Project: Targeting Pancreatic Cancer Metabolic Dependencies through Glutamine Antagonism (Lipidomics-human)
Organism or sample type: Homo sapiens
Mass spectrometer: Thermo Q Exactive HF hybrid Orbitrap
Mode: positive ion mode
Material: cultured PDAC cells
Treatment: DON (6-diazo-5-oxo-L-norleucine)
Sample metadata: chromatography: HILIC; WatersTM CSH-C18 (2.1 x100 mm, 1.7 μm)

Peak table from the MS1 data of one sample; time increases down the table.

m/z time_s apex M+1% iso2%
549.801 1486 2.3e4 - -
77.782 1486 2.2e4 - -
77.736 1488 1.0e5 - -
121.437 1488 9.4e4 - -
121.525 1488 9.0e4 - -
625.787 1488 8.1e4 - -
77.725 1488 8.0e4 - -
128.935 1488 6.9e4 - -
128.634 1488 6.8e4 - -
128.901 1488 6.2e4 - -
129.275 1488 5.7e4 - -
290.884 1488 5.4e4 - -
77.764 1488 5.1e4 - -
77.714 1488 5.1e4 - -
217.104 1488 5.1e4 - -
164.921 1488 4.9e4 - -
590.855 1488 4.9e4 - -
319.895 1488 4.7e4 - -
297.921 1488 4.4e4 - -
77.748 1488 4.4e4 - -
418.847 1488 3.9e4 - -
391.283 1488 3.7e4 - -
802.783 1488 3.2e4 - -
208.884 1488 3.1e4 - -
593.806 1488 3.0e4 - -
307.896 1488 2.7e4 - -
128.990 1488 2.7e4 - -
77.742 1488 2.3e4 - -
126.092 1488 2.2e4 - -
77.793 1488 2.2e4 - -
168.985 1489 1.2e5 - -
480.821 1489 1.1e5 - -
541.819 1489 1.0e5 - -
360.877 1489 9.7e4 - -
601.846 1489 9.7e4 - -
77.759 1489 9.3e4 - -
296.051 1489 8.3e4 - -
539.846 1489 7.9e4 - -
443.838 1489 7.6e4 - -
906.774 1489 7.3e4 - -
